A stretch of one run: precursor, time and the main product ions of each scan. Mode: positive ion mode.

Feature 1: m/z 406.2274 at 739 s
major [30-100%]:
196.1123	390.2184
moderate [10-30%]:
119.0868	171.0154	183.1231	133.0888	391.2206	195.1017	392.2285	186.1376
minor [0-10%]:
288.1761	221.1118	142.0772	277.2324

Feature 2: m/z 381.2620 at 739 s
major [30-100%]:
336.2291	291.1733	234.1116	225.1643
moderate [10-30%]:
126.0935	178.0873	235.1148	379.2741	292.1676	236.1293	265.1550	195.0954	337.2473	180.1014

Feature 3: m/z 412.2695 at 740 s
major [30-100%]:
376.3184
moderate [10-30%]:
377.3189

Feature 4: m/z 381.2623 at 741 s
major [30-100%]:
336.2304	291.1678	234.1129	206.1202	292.1716	279.1675	236.1293	364.3232
moderate [10-30%]:
180.1009	379.2733	365.2987	178.0867	126.0953	225.1602

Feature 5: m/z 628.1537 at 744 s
major [30-100%]:
355.0705	299.0609	223.0629	285.0077	225.0417	356.0689
moderate [10-30%]:
359.0292	373.0819	371.1004	300.0602	357.0697	303.0219	224.0682	286.0106

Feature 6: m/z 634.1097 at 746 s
major [30-100%]:
358.0676	357.0704	301.0635	356.0687	225.0615	299.0621	355.0665	224.0657	223.0641	300.0636	359.0668	287.0085	361.0298	286.0094

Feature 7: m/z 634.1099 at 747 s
major [30-100%]:
357.0663	358.0672	225.0573	287.0066	223.0634	300.0632	302.0591	301.0582
moderate [10-30%]:
224.0648	226.0545	359.0682	355.0697	375.0831	356.0715

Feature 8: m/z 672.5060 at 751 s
major [30-100%]:
308.2574	251.2376	413.3031	326.2667	280.2628	233.2300	145.0607	395.2863
moderate [10-30%]:
163.0738	106.0493	330.2602	309.2637	252.2412	637.5089

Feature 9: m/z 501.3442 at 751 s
major [30-100%]:
211.0281	291.2400	227.0165	155.1057	210.1168	461.2567	458.2358	405.2754	239.1685	499.4179	125.1314	289.1027	294.9902	402.2506

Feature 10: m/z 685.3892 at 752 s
major [30-100%]:
553.3351	496.2700	359.0284	295.2168	497.2820	326.2627	682.2729	239.1359	130.0563	382.1873	351.1762	343.2357	241.1343	376.3174

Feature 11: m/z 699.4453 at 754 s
major [30-100%]:
669.4770	355.0644	427.2574	670.4751	671.4905
moderate [10-30%]:
225.0417	223.0606	285.0164	395.2674	697.3342	299.0594	429.0837	377.3176	150.0195

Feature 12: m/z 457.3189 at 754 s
major [30-100%]:
197.0752	191.0669	399.2849	383.2298	118.0879	398.2593	223.0778	212.1342	427.2309	329.1721	210.0818	312.1223	418.0845	175.1137

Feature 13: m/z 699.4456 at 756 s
major [30-100%]:
669.4847	355.0722	427.2537	670.4890
moderate [10-30%]:
359.0288	167.0617	697.3373	287.1878	181.0812	428.2624	429.0889	285.0128	457.2626	223.0587

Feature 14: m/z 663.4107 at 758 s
major [30-100%]:
495.2702	439.2033	551.3278	496.2677	607.3937
moderate [10-30%]:
552.3207	383.1336	169.0761
minor [0-10%]:
661.4799	661.5355	436.2615	136.0634	608.3883	107.0113

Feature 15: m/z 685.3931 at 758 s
major [30-100%]:
553.3394	552.3228	682.2660	608.3909	609.3856	197.0838	665.4530	123.0796	495.2695	341.1516	477.3434	268.9876	152.0289	413.3193

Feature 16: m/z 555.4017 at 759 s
major [30-100%]:
136.0624	487.3764
moderate [10-30%]:
204.1267	335.2957	137.0618	488.3712
minor [0-10%]:
470.3538	295.1484	285.0095	355.0742	223.0628	97.1043	148.0618	123.0436

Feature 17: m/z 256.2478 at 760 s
major [30-100%]:
212.1329	210.1138	113.0615
moderate [10-30%]:
175.1069	154.0871	107.0851	159.1042	155.0725	205.1724	182.0846	107.0470	148.0976	227.1112	125.0630

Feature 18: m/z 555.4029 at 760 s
major [30-100%]:
136.0617	487.3754
moderate [10-30%]:
488.3725	204.1246	335.2922
minor [0-10%]:
223.0662	352.3184	137.0638	552.6365	470.3505	148.0642	355.0652	224.0644	197.0826

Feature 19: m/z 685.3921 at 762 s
major [30-100%]:
553.3368	139.0812	497.2767	225.0430	496.2711	683.2898	251.1265	123.0449	552.3301	193.0883	97.0672	257.1502	609.4182	608.3859

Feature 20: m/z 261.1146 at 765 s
major [30-100%]:
189.0902	169.0905	181.0876	135.1059	216.1274	185.0421	186.0487	227.0456	177.1013	229.0017	178.1353	220.1441	167.0712	243.1269

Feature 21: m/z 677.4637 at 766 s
major [30-100%]:
435.2818	590.4765	551.3270	591.4843
moderate [10-30%]:
348.2522	607.3943	495.2682	659.4991	436.2830	660.4966	663.4471	310.2691	128.0356	496.2808

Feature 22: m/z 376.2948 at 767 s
major [30-100%]:
316.1914	129.0710	257.1543	131.0136	260.0536	247.0157	273.1386	208.1057	231.0791	289.2259	246.1488	222.1598	149.1015	150.0621

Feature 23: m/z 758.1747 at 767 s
major [30-100%]:
299.0605	359.0297	239.0960	355.0674	167.0550	300.0633
moderate [10-30%]:
415.0395	699.4849	281.0517	225.0429	360.0256	149.0455	503.1073	429.0866

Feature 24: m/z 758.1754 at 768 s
major [30-100%]:
299.0611	359.0274	239.0949	167.0562	429.0869	355.0707	300.0623
moderate [10-30%]:
415.0364	225.0434	281.0508	341.0175	360.0281	503.1113	416.0365

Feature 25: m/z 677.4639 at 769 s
major [30-100%]:
590.4743	435.2838	495.2625	659.4881
moderate [10-30%]:
436.2799	591.4838	551.3298	660.5006	348.2538	417.2676	675.3476	173.0788
minor [0-10%]:
128.0327	675.4485

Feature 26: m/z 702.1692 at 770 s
major [30-100%]:
355.0663	359.0287	699.4871	669.4808	223.0644	427.2545	285.0096	357.0653	299.0601	700.4898	429.0885
moderate [10-30%]:
297.0818	225.0428	167.0545

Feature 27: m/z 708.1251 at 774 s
major [30-100%]:
357.0690	301.0583	299.0640	356.0732	358.0668	355.0689	360.0288	223.0614	361.0263	167.0557
moderate [10-30%]:
224.0656	225.0600	300.0647	362.0252

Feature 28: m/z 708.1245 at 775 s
major [30-100%]:
357.0645	361.0273	300.0626	299.0628	358.0711	301.0620	225.0468	359.0275	223.0639	373.0955	356.0749	355.0703	287.0093	285.0088

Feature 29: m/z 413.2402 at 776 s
major [30-100%]:
301.1413	189.0166
moderate [10-30%]:
302.1447
minor [0-10%]:
171.0033

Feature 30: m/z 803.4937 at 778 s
major [30-100%]:
413.2658
moderate [10-30%]:
414.2701	301.1414
minor [0-10%]:
415.2719	189.0157

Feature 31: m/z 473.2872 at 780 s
major [30-100%]:
361.1918	305.1284
moderate [10-30%]:
362.1959	306.1288	291.1206	347.1898	189.0135	123.0423
minor [0-10%]:
413.2641	249.0710	471.3341	418.2523	197.0787	403.2803

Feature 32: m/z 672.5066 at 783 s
major [30-100%]:
308.2560	670.4568	670.9574	145.0596	395.2893	280.2635	326.2693	233.2280	251.2389
moderate [10-30%]:
106.0519	281.1392	413.3022	327.2725	309.2570

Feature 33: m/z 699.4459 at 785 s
major [30-100%]:
669.4752	670.4827	427.2541	355.0725
moderate [10-30%]:
373.0691	457.2659	373.2807	299.0641	671.4833	197.0712	371.1024	237.1156	150.0149	285.0067

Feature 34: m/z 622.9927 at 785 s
major [30-100%]:
540.0050	558.0135	477.9860	455.9854
moderate [10-30%]:
393.9688	331.9514	540.9956	329.9588	475.9905	223.0929	351.9566	292.9203	409.1393	457.9850

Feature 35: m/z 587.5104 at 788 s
major [30-100%]:
123.0462	408.0352	153.0867	236.1333	467.0123	149.0670	432.3070	529.4023	323.1527	245.1120	529.4760	195.0994	266.1750	475.4128

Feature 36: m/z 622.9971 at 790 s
major [30-100%]:
540.0063	477.9899	351.9605	393.9669	558.0100
moderate [10-30%]:
413.9857	331.9488	415.9706	455.9919	287.1988	541.0051	620.3833	193.1277	235.1097

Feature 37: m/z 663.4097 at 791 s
major [30-100%]:
495.2624	551.3227
moderate [10-30%]:
607.3898	496.2703	552.3318	661.5040	608.3988	439.2014	497.2720
minor [0-10%]:
604.4788	660.5311	139.0794	180.0714	211.1095

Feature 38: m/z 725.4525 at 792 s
major [30-100%]:
685.4396	686.4287	203.1268
moderate [10-30%]:
233.1740	664.4538	175.1259	336.1469	608.3720	261.1664	721.6022
minor [0-10%]:
281.1341	321.1659	651.4886	322.1723

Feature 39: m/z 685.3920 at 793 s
major [30-100%]:
497.2711	552.3304	609.3962	496.2673	608.3924	553.3307	665.4617
moderate [10-30%]:
441.2145	666.4688	682.2844	119.1204	261.1570

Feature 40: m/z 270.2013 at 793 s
major [30-100%]:
225.1593	168.1028	207.1502
moderate [10-30%]:
226.1470	167.1177	140.1071	169.0879
minor [0-10%]:
98.0615	126.0892	141.1103	224.1290	183.1123	208.1524	127.0858

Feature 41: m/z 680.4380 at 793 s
major [30-100%]:
495.2649	551.3259	607.3907	677.5072	552.3326	678.5084	608.3923
moderate [10-30%]:
663.4516	496.2681	439.2021	664.4572
minor [0-10%]:
553.3330	609.4005	435.2800

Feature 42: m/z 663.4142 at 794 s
major [30-100%]:
495.2646	551.3274
moderate [10-30%]:
607.3901	496.2682	439.2025	552.3272	383.1407
minor [0-10%]:
608.3917	661.4819	497.2721	440.2043	553.3232	498.2727

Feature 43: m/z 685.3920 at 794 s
major [30-100%]:
496.2702	553.3422	497.2751	552.3366	609.4002	665.4560	664.4604	608.3925
moderate [10-30%]:
440.2075	610.3949

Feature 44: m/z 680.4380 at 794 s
major [30-100%]:
495.2663	551.3275	607.3913	663.4523	552.3320	496.2710
moderate [10-30%]:
677.5085	608.3959	439.2034	664.4577	678.5110
minor [0-10%]:
609.3953	553.3366	497.2686

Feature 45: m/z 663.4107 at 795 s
major [30-100%]:
495.2665	551.3290	439.2064	496.2707
moderate [10-30%]:
607.3888	552.3341	383.1354
minor [0-10%]:
440.2077	497.2677	608.3943	661.4938	553.3311

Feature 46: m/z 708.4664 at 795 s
major [30-100%]:
551.3281	607.3920	495.2660	663.4492	608.3927	552.3324	496.2648	664.4542
moderate [10-30%]:
439.2012	609.4004
minor [0-10%]:
665.4605	440.2011	705.5057	301.0625

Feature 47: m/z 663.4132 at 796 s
major [30-100%]:
495.2656	551.3287	439.2031
moderate [10-30%]:
496.2722	607.3896	552.3300	608.3923
minor [0-10%]:
440.2082	383.1386	497.2675	553.3371	661.4792

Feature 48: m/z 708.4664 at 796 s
major [30-100%]:
551.3276	495.2650	607.3889	663.4548
moderate [10-30%]:
608.3933	664.4549	496.2706	552.3318	439.2030
minor [0-10%]:
553.3358	609.3891	665.4783	440.2073	497.2693

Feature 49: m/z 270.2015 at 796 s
major [30-100%]:
225.1599	168.1037
moderate [10-30%]:
167.1164	226.1443	207.1496	226.1617	140.1082
minor [0-10%]:
179.1149	98.0597	169.0884	126.1133	230.1424	268.1792	124.0817

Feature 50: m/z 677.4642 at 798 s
major [30-100%]:
495.2663	551.3278	607.3904	663.4525
moderate [10-30%]:
439.2021	496.2703	608.3906	552.3335	664.4575
minor [0-10%]:
435.2871	590.4812	383.1432	642.4587	440.2056

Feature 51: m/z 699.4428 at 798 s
major [30-100%]:
669.4780	427.2510	355.0720	685.4316
moderate [10-30%]:
117.0931	287.1904	670.4876	299.0627	311.2899	395.2615	288.2019	359.0231	373.2725	554.4481

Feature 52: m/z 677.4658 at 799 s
major [30-100%]:
495.2655	551.3282	607.3912	663.4551
moderate [10-30%]:
439.2033	552.3313	496.2691	608.3972
minor [0-10%]:
664.4591	435.2828	590.4755	440.2025	591.4785

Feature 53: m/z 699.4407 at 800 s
major [30-100%]:
669.4791	670.4797
moderate [10-30%]:
685.4395	355.0754	117.0941	299.0682	429.0891	223.0697	427.2594	356.0791	287.1996	231.0281	554.4770	413.2834

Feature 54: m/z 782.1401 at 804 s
major [30-100%]:
357.0695	355.0690	356.0710	361.0259	300.0619	358.0654	301.0579	299.0623	225.0432	431.0861	360.0278	373.0970
moderate [10-30%]:
359.0267	224.0648

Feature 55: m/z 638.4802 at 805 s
major [30-100%]:
171.1379
minor [0-10%]:
197.0766	406.3333	635.7675	173.1514	309.3300	289.1318	316.9963	593.4378	529.4188	128.9541	179.1767	223.1005	389.3232

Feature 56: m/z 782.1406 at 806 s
major [30-100%]:
357.0672	356.0710	355.0710	301.0597	299.0607	223.0621	360.0239	361.0273	373.1015	359.0301	285.0158
moderate [10-30%]:
225.0437	432.0852	300.0612

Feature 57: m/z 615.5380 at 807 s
major [30-100%]:
613.5568	266.1708	104.9978	501.0844	441.3008	528.0244	310.1471	387.1702	337.1715	269.1017	393.2101	503.2862	266.1253	569.3835

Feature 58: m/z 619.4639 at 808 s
major [30-100%]:
376.3176	616.5878	266.1703	477.9907	558.0031	617.4709	540.0212	197.0777	617.5848	295.1545	399.1927
moderate [10-30%]:
246.9198	617.3196	573.3615

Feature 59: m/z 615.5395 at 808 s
major [30-100%]:
266.1755	295.2375	363.2006	376.3500	233.0813	227.0909	273.0638	185.0777	523.3837	519.2996	333.2080	265.1391	152.0398	517.2822

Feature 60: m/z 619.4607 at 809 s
major [30-100%]:
376.3214	616.5831	266.1706	540.0052
moderate [10-30%]:
617.5851	353.9541	477.9901	209.0860	162.0190	331.9428	559.5095	373.2804	416.9465	504.3030

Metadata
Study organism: Colostethus panamansis
Instrument: maXis
Study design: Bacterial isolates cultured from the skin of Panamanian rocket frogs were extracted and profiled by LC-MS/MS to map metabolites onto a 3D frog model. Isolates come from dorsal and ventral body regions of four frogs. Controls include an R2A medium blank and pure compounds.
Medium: R2A broth
Setting: ventral skin
Extract: ethyl acetate
Data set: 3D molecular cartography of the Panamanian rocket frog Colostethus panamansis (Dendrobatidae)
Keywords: Colostethus panamansis, 3D molecular cartography, skin-associated bacteria
